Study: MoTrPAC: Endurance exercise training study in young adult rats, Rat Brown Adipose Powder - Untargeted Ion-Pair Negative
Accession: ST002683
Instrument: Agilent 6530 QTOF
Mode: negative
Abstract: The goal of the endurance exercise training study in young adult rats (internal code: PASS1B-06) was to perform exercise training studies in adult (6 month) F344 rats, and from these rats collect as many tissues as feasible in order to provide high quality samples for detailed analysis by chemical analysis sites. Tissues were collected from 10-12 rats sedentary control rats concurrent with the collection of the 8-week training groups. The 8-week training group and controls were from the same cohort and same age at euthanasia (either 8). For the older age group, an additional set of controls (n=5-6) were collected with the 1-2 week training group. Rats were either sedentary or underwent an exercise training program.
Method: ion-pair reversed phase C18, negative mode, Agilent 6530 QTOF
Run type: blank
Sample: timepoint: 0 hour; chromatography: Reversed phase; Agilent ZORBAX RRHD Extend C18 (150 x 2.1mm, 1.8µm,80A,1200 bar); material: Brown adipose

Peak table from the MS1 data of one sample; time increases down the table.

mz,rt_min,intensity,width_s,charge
283.253,14.57,4.4e3,19,-
989.997,14.57,2.9e3,13,-
1072.985,14.57,1.5e3,12,-
573.300,14.57,1.5e3,9,-
558.277,14.59,2.2e3,29,-
1163.997,14.61,2.7e3,10,-
556.271,14.61,1.9e3,9,-
1076.964,14.62,2.7e3,12,-
631.292,14.62,2.1e3,15,1
411.080,14.62,1.8e3,8,-
716.267,14.62,1.7e3,9,-
280.149,14.64,4.6e3,51,-
279.155,14.64,3.8e3,6,-
991.971,14.64,3.6e3,9,-
1156.161,14.64,3.4e3,10,1
374.153,14.64,3.0e3,8,-
297.234,14.64,2.6e3,13,-
565.318,14.64,2.2e3,12,-
801.240,14.64,2.1e3,19,-
754.499,14.64,2.1e3,4,-
886.216,14.64,2.0e3,17,-
495.284,14.64,1.7e3,17,-
971.189,14.64,1.6e3,15,-
1071.186,14.66,4.2e3,10,-
554.284,14.66,2.8e3,17,-
1083.999,14.66,2.7e3,6,-
578.360,14.66,2.6e3,10,-
1026.007,14.66,2.3e3,11,-
607.360,14.66,1.9e3,9,-
1169.014,14.66,1.6e3,13,-
395.146,14.66,1.5e3,10,-
1146.016,14.67,2.5e3,15,-
98.954,14.67,1.9e3,11,-
1064.430,14.69,3.9e3,8,1
734.393,14.69,3.8e3,4,-
1149.405,14.69,3.0e3,7,-
568.087,14.69,3.0e3,14,-
570.312,14.69,2.9e3,20,-
824.532,14.71,4.8e3,8,1
752.475,14.71,3.4e3,8,-
732.285,14.71,2.7e3,9,-
979.457,14.71,2.6e3,8,1
551.303,14.71,2.4e3,10,-
1072.185,14.71,2.3e3,9,-
495.316,14.71,2.1e3,19,-
1165.010,14.71,1.5e3,7,-
573.343,14.71,1.5e3,7,-
494.281,14.72,4.7e3,30,-
478.134,14.72,2.1e3,7,-
822.585,14.72,2.0e3,18,1
829.280,14.72,1.9e3,7,-
968.003,14.72,1.7e3,12,-
475.160,14.72,1.7e3,6,-
637.343,14.72,1.6e3,6,-
399.137,14.72,1.5e3,7,-
528.462,14.74,3.1e3,5,-
1123.997,14.74,2.2e3,6,-
659.327,14.74,1.7e3,6,-
914.255,14.74,1.7e3,4,-
441.243,14.76,2.8e3,4,-
1117.221,14.76,1.8e3,7,-
999.228,14.76,1.6e3,5,-
730.600,14.77,4.6e3,14,-
283.258,14.77,4.0e3,7,-
981.005,14.77,2.5e3,7,-
810.582,14.77,2.4e3,7,-
490.355,14.77,1.8e3,19,-
316.140,14.77,1.6e3,42,-
1068.016,14.79,1.5e3,14,-
815.281,14.81,1.7e3,5,-
1118.032,14.81,1.6e3,7,1
1156.022,14.81,1.6e3,18,-
1178.024,14.81,1.5e3,15,-
558.298,14.81,1.5e3,21,-
489.366,14.82,3.4e3,7,-
570.331,14.82,2.6e3,18,-
1070.019,14.82,1.7e3,9,-
1132.026,14.82,1.6e3,18,-
1144.026,14.82,1.6e3,12,-
1184.032,14.84,1.9e3,8,-
1102.018,14.84,1.6e3,11,-
388.180,14.84,1.6e3,10,-
1168.026,14.84,1.5e3,12,-
605.323,14.86,2.5e3,4,-
670.232,14.86,2.1e3,4,-
1154.028,14.86,1.7e3,9,-
1126.026,14.86,1.6e3,9,-
1185.224,14.86,1.6e3,8,-
585.257,14.87,3.6e3,4,-
637.361,14.87,3.2e3,11,-
415.354,14.87,3.2e3,7,-
557.384,14.87,3.0e3,7,-
829.298,14.87,2.7e3,11,1
914.275,14.87,2.5e3,11,1
299.157,14.87,1.6e3,11,-
579.348,14.87,1.5e3,16,-
744.321,14.89,2.4e3,12,1
675.360,14.89,2.0e3,8,-
565.333,14.91,2.2e3,10,-
999.251,14.91,2.2e3,12,-
493.338,14.91,1.7e3,13,-
1131.259,14.91,1.6e3,15,-
337.186,14.91,1.6e3,11,-
659.343,14.92,3.3e3,11,1
395.149,14.92,1.9e3,17,-
367.218,14.92,1.8e3,4,-
638.366,14.92,1.8e3,13,-
1046.283,14.92,1.5e3,10,1
944.942,14.94,3.0e3,6,-
667.095,14.94,2.9e3,11,-
435.211,14.94,2.6e3,4,-
297.243,14.94,2.5e3,8,-
852.586,14.94,2.3e3,9,-
1106.506,14.94,1.5e3,7,-
1183.223,14.96,4.5e3,10,1
412.162,14.96,4.3e3,11,-
645.329,14.96,1.9e3,11,-
497.316,14.99,1.6e3,11,-
213.186,15.01,2.1e3,4,-
787.387,15.01,1.6e3,5,-
132.924,15.02,4.0e3,22,-
729.393,15.04,4.7e3,6,1
727.379,15.04,3.6e3,6,1
715.379,15.04,3.2e3,6,1
581.323,15.04,2.7e3,5,-
353.217,15.04,2.3e3,14,-
713.365,15.04,2.1e3,7,-
756.329,15.06,2.8e3,6,1
742.314,15.06,2.3e3,7,1
764.298,15.06,1.9e3,6,-
849.274,15.06,1.7e3,5,-
281.162,15.06,1.5e3,10,-
608.357,15.07,4.7e3,6,1
349.206,15.07,3.3e3,6,-
425.181,15.07,2.9e3,11,-
594.342,15.07,2.6e3,9,-
948.267,15.07,2.1e3,4,-
863.290,15.07,2.1e3,6,-
778.314,15.07,1.8e3,6,1
1033.247,15.07,1.8e3,6,-
712.400,15.07,1.6e3,10,-
526.458,15.09,2.4e3,6,-
698.287,15.09,2.3e3,5,-
850.067,15.09,1.6e3,13,-
711.385,15.11,2.6e3,5,-
755.409,15.11,2.5e3,9,1
510.158,15.11,2.4e3,12,-
695.316,15.11,2.0e3,5,-
566.500,15.12,2.2e3,5,-
508.222,15.12,1.8e3,8,-
467.288,15.12,1.6e3,48,-
554.344,15.14,2.0e3,7,-
568.825,15.14,1.5e3,17,-
699.383,15.16,2.9e3,7,-
457.401,15.17,2.4e3,5,1
697.367,15.17,2.3e3,10,1
994.938,15.17,1.8e3,8,-
1066.939,15.17,1.5e3,19,-
1103.998,15.19,4.3e3,12,-
1019.020,15.19,4.1e3,12,-
595.136,15.19,2.0e3,13,-
342.202,15.19,1.7e3,14,-
1188.976,15.21,3.5e3,12,-
680.114,15.21,2.0e3,15,-
367.232,15.22,4.2e3,11,-
643.357,15.22,3.2e3,8,1
771.396,15.24,4.2e3,5,-
758.345,15.24,3.2e3,6,1
425.258,15.24,2.6e3,5,-
629.342,15.24,2.4e3,6,-
1027.292,15.24,1.8e3,9,-
670.392,15.26,4.1e3,6,1
583.337,15.26,3.6e3,4,1
684.410,15.26,3.4e3,5,1
526.460,15.26,2.4e3,6,-
469.286,15.26,2.1e3,7,-
798.330,15.26,1.6e3,4,-
1112.274,15.26,1.6e3,7,-
772.370,15.27,3.5e3,9,-
942.320,15.27,1.9e3,6,-
769.379,15.27,1.8e3,4,-
1197.250,15.27,1.6e3,5,-
528.475,15.29,4.3e3,17,-
727.414,15.31,3.4e3,7,1
452.278,15.31,2.9e3,6,1
277.219,15.31,2.1e3,4,-
309.205,15.32,2.3e3,5,-
639.327,15.32,1.8e3,5,-
753.390,15.32,1.6e3,5,-
636.351,15.34,1.6e3,5,-
351.222,15.36,3.7e3,5,-
715.415,15.36,1.8e3,5,-
713.403,15.36,1.5e3,8,-
381.247,15.37,3.6e3,13,1
405.223,15.37,2.6e3,5,-
669.374,15.37,2.3e3,6,1
403.304,15.37,1.5e3,17,-
683.390,15.39,2.8e3,5,-
485.281,15.39,1.7e3,9,-
363.221,15.41,3.2e3,5,-
478.294,15.42,4.0e3,5,1
580.364,15.42,2.8e3,9,-
838.270,15.42,1.7e3,5,-
685.363,15.42,1.7e3,8,-
572.316,15.44,2.2e3,49,-
715.371,15.46,2.6e3,4,-
814.365,15.46,1.6e3,6,-
668.316,15.46,1.6e3,6,-
395.248,15.47,3.7e3,4,1
457.402,15.47,3.4e3,6,1
699.418,15.47,2.1e3,6,-
648.359,15.51,1.9e3,8,-
439.274,15.52,2.9e3,6,-
335.220,15.52,2.0e3,8,-
338.196,15.52,1.9e3,6,-
455.893,15.52,1.5e3,91,-
684.298,15.54,4.3e3,6,-
769.274,15.54,2.9e3,7,-
62.988,15.54,2.5e3,29,-
854.253,15.54,2.4e3,6,1
939.229,15.54,2.4e3,4,-
743.446,15.56,2.8e3,7,1
526.458,15.56,2.5e3,6,-
284.267,15.56,2.2e3,9,-
483.300,15.56,2.0e3,6,-
225.927,15.56,1.8e3,21,-
529.433,15.57,2.4e3,6,1
424.390,15.57,2.3e3,6,-
339.302,15.57,1.9e3,29,-
401.338,15.59,1.8e3,6,-
341.317,15.59,1.8e3,8,-
737.487,15.61,2.7e3,5,-
571.342,15.61,1.9e3,14,-
125.984,15.61,1.7e3,43,-
464.287,15.62,3.3e3,8,-
524.300,15.64,4.3e3,6,-
520.314,15.64,2.5e3,7,1
377.237,15.64,2.0e3,5,-
699.384,15.64,1.9e3,6,-
457.316,15.64,1.5e3,5,-
558.298,15.66,1.8e3,35,1
866.582,15.66,1.5e3,12,-
364.211,15.67,3.7e3,5,-
365.239,15.67,1.9e3,5,-
869.555,15.69,3.6e3,10,1
361.236,15.69,3.3e3,6,1
323.220,15.69,1.7e3,4,-
595.320,15.69,1.6e3,3,-
495.330,15.74,1.5e3,9,-
869.276,15.79,2.5e3,63,-
867.537,15.79,1.8e3,7,-
299.155,15.79,1.6e3,38,-
891.996,15.79,1.6e3,72,-
409.265,15.79,1.5e3,8,-
267.233,15.82,2.1e3,9,1
488.880,15.82,1.6e3,8,-
568.317,15.84,2.3e3,95,-
472.247,15.84,2.2e3,5,-
868.556,15.84,1.6e3,17,-
548.346,15.84,1.5e3,6,-
678.267,15.84,1.5e3,10,-
316.152,15.85,1.8e3,31,-
1039.020,15.89,1.7e3,26,-
715.415,15.90,1.7e3,8,1
994.588,15.94,1.6e3,4,1
341.270,15.97,1.5e3,9,-
565.288,15.99,1.5e3,6,-
562.361,16.00,3.7e3,7,1
441.251,16.00,2.4e3,8,-
835.552,16.00,2.2e3,5,-
437.267,16.00,2.0e3,7,-
840.285,16.02,1.8e3,8,1
755.305,16.02,1.6e3,8,-
582.378,16.04,4.7e3,6,1
1095.218,16.04,1.5e3,6,-
670.331,16.05,2.3e3,7,1
925.261,16.05,1.8e3,9,-
391.253,16.05,1.6e3,6,-
500.263,16.07,2.0e3,14,-
585.527,16.09,3.8e3,7,1
419.239,16.09,3.5e3,7,-
425.187,16.09,3.3e3,6,-
615.458,16.09,1.7e3,5,-
919.024,16.09,1.6e3,28,-
141.017,16.12,4.8e3,172,-
434.169,16.12,2.6e3,7,1
1124.208,16.14,3.7e3,69,-
528.474,16.14,2.8e3,8,-
658.836,16.14,1.6e3,70,-
495.301,16.19,2.6e3,79,-
732.453,16.19,2.3e3,6,1
669.458,16.20,2.0e3,6,-
790.585,16.20,1.5e3,8,-
1082.720,16.24,2.5e3,76,-
367.229,16.24,2.4e3,5,-
976.974,16.24,1.7e3,27,-
463.159,16.24,1.7e3,7,-
572.854,16.25,1.6e3,53,-
1040.234,16.27,1.5e3,12,-
1004.001,16.29,1.6e3,99,-
299.155,16.32,1.9e3,42,-
496.307,16.34,2.0e3,11,-
1039.231,16.35,4.6e3,75,-
492.320,16.39,3.8e3,18,1
391.292,16.39,3.8e3,6,1
1167.696,16.39,2.6e3,82,-
467.287,16.44,3.6e3,7,-
443.248,16.44,3.3e3,6,1
506.243,16.44,2.0e3,8,1
468.288,16.44,1.9e3,12,-
954.254,16.45,3.6e3,61,-
913.585,16.47,1.5e3,6,1
474.978,16.49,1.7e3,21,-
417.322,16.54,1.6e3,5,-
642.047,16.59,1.6e3,8,-
716.459,16.60,1.9e3,11,1
125.983,16.60,1.8e3,14,-
851.543,16.60,1.7e3,20,-
459.328,16.62,3.6e3,7,-
748.486,16.62,3.2e3,9,1
824.606,16.62,1.7e3,61,-
496.312,16.62,1.7e3,13,-
572.313,16.64,3.6e3,8,1
214.182,16.64,2.5e3,35,-
460.331,16.64,2.4e3,7,-
376.210,16.65,1.6e3,29,-
415.325,16.79,2.5e3,8,-
545.282,16.82,2.4e3,31,-
590.394,16.82,2.1e3,19,-
886.580,16.84,2.4e3,43,-
746.617,16.85,1.5e3,11,-
879.660,16.87,1.8e3,24,-
794.543,16.89,3.7e3,31,-
369.301,16.89,2.2e3,7,-
763.583,16.92,1.7e3,21,-
860.599,16.92,1.5e3,16,-
494.328,16.94,3.3e3,40,-
484.277,16.94,3.2e3,10,1
848.580,16.97,1.7e3,29,-
848.530,16.97,1.7e3,22,-
627.556,16.97,1.6e3,20,-
861.624,17.00,3.0e3,17,-
498.295,17.00,1.8e3,8,-
846.536,17.04,4.0e3,44,-
453.220,17.05,3.5e3,7,1
778.579,17.05,1.9e3,22,-
859.579,17.05,1.8e3,16,-
462.201,17.07,2.1e3,6,-
671.521,17.07,1.7e3,6,-
613.559,17.09,3.1e3,8,1
1011.863,17.09,2.8e3,9,1
532.249,17.09,1.5e3,6,-
1029.873,17.10,2.8e3,9,1
763.542,17.14,1.7e3,27,-
725.621,17.14,1.6e3,14,-
729.514,17.14,1.5e3,12,-
572.313,17.15,3.5e3,9,1
877.566,17.15,1.8e3,42,1
860.593,17.17,2.2e3,18,-
920.528,17.17,2.1e3,45,-
779.582,17.17,1.5e3,35,-
496.307,17.19,1.7e3,48,-
802.616,17.20,4.0e3,38,-
762.538,17.22,3.1e3,10,-
383.316,17.22,2.2e3,8,-
947.548,17.22,1.5e3,44,-
309.281,17.22,1.5e3,8,-
742.648,17.25,3.9e3,43,-
618.300,17.27,2.5e3,27,-
860.583,17.29,2.4e3,13,-
1090.622,17.29,1.9e3,39,-
948.550,17.29,1.5e3,39,-
313.169,17.30,3.0e3,72,-
763.561,17.32,2.2e3,21,-
879.658,17.32,1.8e3,12,-
857.568,17.33,3.4e3,25,-
803.616,17.33,3.2e3,13,-
832.571,17.33,2.5e3,39,-
834.587,17.35,2.9e3,45,-
725.635,17.37,1.7e3,7,-
403.302,17.37,1.6e3,34,-
905.532,17.38,2.1e3,24,-
821.636,17.38,1.7e3,17,-
928.603,17.38,1.6e3,22,-
879.639,17.40,1.9e3,18,-
125.982,17.40,1.6e3,8,-
887.583,17.42,2.6e3,27,-
945.583,17.42,2.5e3,28,-
813.595,17.42,1.7e3,27,-
838.566,17.43,3.5e3,47,-
840.575,17.43,2.3e3,38,-
767.545,17.43,2.0e3,33,-
821.502,17.43,1.5e3,17,-
861.624,17.45,4.4e3,23,-
934.512,17.45,4.0e3,58,1
820.631,17.47,2.4e3,31,-
1016.604,17.48,3.2e3,37,-
736.523,17.48,3.0e3,22,-
